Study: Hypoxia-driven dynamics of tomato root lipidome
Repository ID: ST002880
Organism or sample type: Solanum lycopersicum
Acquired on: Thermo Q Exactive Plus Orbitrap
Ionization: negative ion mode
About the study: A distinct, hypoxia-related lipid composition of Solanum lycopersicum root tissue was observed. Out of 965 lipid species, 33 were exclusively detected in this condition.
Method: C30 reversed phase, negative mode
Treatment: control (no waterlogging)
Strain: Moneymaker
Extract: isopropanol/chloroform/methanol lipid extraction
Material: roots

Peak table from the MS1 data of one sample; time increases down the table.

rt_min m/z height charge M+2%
8.72 112.980 1.3e5 - -
8.73 113.925 4.3e5 - -
8.73 117.918 2.5e5 - -
8.74 149.936 4.3e5 1 -
8.74 594.378 1.1e5 1 15
8.75 115.959 6.4e4 - -
8.76 112.946 9.3e4 - -
8.77 131.914 1.8e5 1 -
8.78 736.493 5.3e5 - -
8.79 112.980 1.3e5 - -
8.79 115.915 6.2e4 - -
8.80 100.924 2.4e5 - -
8.80 737.496 2.2e5 1 -
8.81 134.894 2.9e5 - -
8.83 118.923 3.3e5 - -
8.83 112.946 1.1e5 - -
8.84 115.879 6.4e4 - -
8.87 113.023 1.4e5 - -
8.89 118.923 2.8e5 - -
8.89 100.924 2.2e5 - -
8.89 417.876 8.0e4 - -
8.90 113.988 4.6e5 - -
8.90 117.918 2.7e5 - -
8.90 228.905 5.8e4 - -
8.92 842.555 5.9e4 - -
8.93 113.925 4.3e5 - -
8.93 134.893 3.4e5 - -
8.93 746.498 1.5e5 1 -
8.93 112.980 1.5e5 - -
8.94 158.990 1.0e5 - -
8.95 118.923 3.3e5 - -
8.96 117.918 2.9e5 - -
8.96 130.928 1.8e5 - -
8.97 133.922 3.7e5 - -
8.97 607.422 1.5e5 1 -
8.97 144.916 6.6e4 - -
8.99 112.980 1.5e5 - -
9.00 117.918 2.6e5 - -
9.00 115.915 6.5e4 - -
9.02 113.023 1.7e5 - -
9.02 146.922 7.5e4 - -
9.02 158.990 8.3e4 - -
9.04 118.923 2.9e5 - -
9.04 115.960 6.2e4 - -
9.05 158.968 6.5e4 - -
9.05 115.915 6.1e4 - -
9.05 730.503 5.8e4 1 -
9.05 112.946 1.3e5 - -
9.06 133.922 3.8e5 - -
9.07 157.050 5.9e4 - -
9.08 765.471 7.1e4 1 -
9.09 146.922 7.6e4 - -
9.11 101.932 2.7e5 - -
9.12 117.924 9.4e4 - -
9.12 137.023 6.7e4 - -
9.13 113.925 4.7e5 - -
9.13 131.914 2.0e5 - -
9.13 138.018 1.2e5 - -
9.13 115.915 6.6e4 - -
9.14 117.918 3.0e5 - -
9.14 112.944 1.1e5 - -
9.15 112.981 1.3e5 - -
9.15 122.023 6.1e4 - -
9.15 130.928 1.8e5 - -
9.16 113.023 1.6e5 - -
9.16 115.959 6.3e4 1 -
9.18 113.925 4.5e5 - -
9.18 117.918 2.8e5 - -
9.20 112.980 1.4e5 - -
9.20 158.969 6.1e4 - -
9.20 158.981 6.1e4 - -
9.21 121.028 1.6e5 - -
9.21 796.514 8.3e4 1 21
9.21 115.879 6.4e4 - -
9.22 112.980 1.3e5 - -
9.24 619.422 2.0e5 1 -
9.24 112.945 1.3e5 - -
9.24 477.395 1.3e5 - -
9.24 101.940 7.8e4 - -
9.24 158.909 6.0e4 - -
9.25 874.545 6.2e4 - -
9.26 149.936 3.7e5 - -
9.26 130.928 1.7e5 - -
9.26 117.918 2.9e5 - -
9.28 113.925 4.9e5 - -
9.28 133.922 3.8e5 - -
9.28 112.981 1.1e5 - -
9.28 115.915 6.8e4 - -
9.28 144.917 6.3e4 - -
9.28 158.968 6.3e4 - -
9.30 113.024 1.4e5 - -
9.30 112.946 1.3e5 - -
9.32 158.990 1.0e5 - -
9.33 113.988 4.8e5 - -
9.33 145.049 1.9e5 - -
9.33 113.023 1.7e5 - -
9.34 112.980 1.7e5 - -
9.34 112.945 1.4e5 - -
9.34 173.925 1.3e5 - -
9.34 871.184 7.3e4 1 60
9.34 180.972 6.0e4 - -
9.36 803.197 3.2e5 1 67
9.36 248.960 1.2e5 - -
9.36 239.059 7.0e4 - -
9.39 112.946 1.3e5 - -
9.39 633.437 1.1e5 - -
9.39 146.922 1.0e5 - -
9.42 477.395 1.5e5 1 6
9.42 130.928 1.0e5 - -
9.43 158.990 9.1e4 - -
9.44 113.022 1.1e5 - -
9.46 638.440 9.5e4 - -
9.46 113.023 1.6e5 - -
9.47 112.981 1.2e5 - -
9.49 112.980 1.3e5 - -
9.52 113.023 1.4e5 - -
9.52 112.944 7.6e4 - -
9.54 839.498 1.8e5 1 21
9.55 113.023 1.4e5 - -
9.57 113.925 2.6e5 - -
9.57 100.924 1.3e5 - -
9.58 817.488 1.7e5 1 12
9.58 112.945 1.1e5 - -
9.59 112.980 1.3e5 - -
9.59 109.066 1.3e5 - -
9.59 109.178 7.3e4 - -
9.60 117.918 1.9e5 - -
9.60 100.924 1.7e5 - -
9.60 130.928 1.2e5 - -
9.62 134.893 2.8e5 - -
9.65 113.023 1.5e5 - -
9.66 142.928 3.3e5 - -
9.66 130.928 1.2e5 - -
9.66 608.394 8.9e4 1 -
9.66 691.434 7.3e4 1 -
9.68 100.924 1.7e5 1 -
9.70 550.388 4.0e5 1 -
9.70 838.433 8.1e4 1 16
9.70 201.858 7.5e4 - -
9.70 127.039 6.5e4 - -
9.70 334.855 6.4e4 - -
9.71 113.925 3.4e5 - -
9.71 221.878 1.6e5 - -
9.71 136.890 1.5e5 - -
9.71 112.981 1.1e5 - -
9.71 256.906 8.9e4 - -
9.72 134.893 5.1e5 - -
9.72 222.878 4.0e5 - -
9.72 220.877 2.8e5 - -
9.72 200.858 3.0e5 - -
9.72 216.879 2.6e5 - -
9.72 219.878 2.5e5 - -
9.72 188.887 6.6e4 - -
9.73 621.437 2.8e5 - -
9.73 259.901 2.0e5 - -
9.73 224.880 1.7e5 - -
9.73 336.856 9.7e4 - -
9.73 780.482 6.1e4 1 -
9.74 117.918 2.3e5 - -
9.74 100.924 1.8e5 - -
9.74 218.877 1.4e5 - -
9.74 190.888 1.1e5 - -
9.74 333.856 7.5e4 - -
9.74 187.888 6.9e4 - -
9.74 184.889 6.7e4 - -
9.76 806.498 1.4e5 1 16
9.76 622.441 1.4e5 - -
9.77 791.495 8.8e4 1 -
9.78 149.936 3.5e5 - -
9.78 112.980 1.3e5 - -
9.82 817.488 8.2e4 1 18
9.84 112.981 1.3e5 - -
9.84 112.946 1.3e5 - -
9.84 231.931 1.1e5 - -
9.84 159.039 6.2e4 - -
9.85 112.980 1.7e5 - -
9.85 113.023 1.6e5 - -
9.85 810.529 1.2e5 1 -
9.86 158.990 9.8e4 - -
9.87 129.054 8.7e4 - -
9.88 157.050 5.9e4 - -
9.89 130.928 1.6e5 - -
9.89 737.486 8.6e4 - -
9.90 113.988 5.0e5 - -
9.90 113.925 3.9e5 - -
9.90 149.936 3.9e5 - -
9.90 112.987 1.5e5 - -
9.90 789.516 9.8e4 1 -
9.92 118.935 8.3e4 - -
9.94 112.988 1.6e5 - -
9.94 112.946 1.4e5 - -
9.94 115.923 6.6e4 - -
9.94 784.513 6.4e4 1 -
9.94 115.879 6.1e4 - -
9.94 144.928 5.9e4 - -
9.95 100.924 2.1e5 - -
9.95 130.928 1.6e5 - -
9.95 160.917 1.5e5 - -
9.95 162.892 8.1e4 - -
9.95 334.855 6.3e4 - -
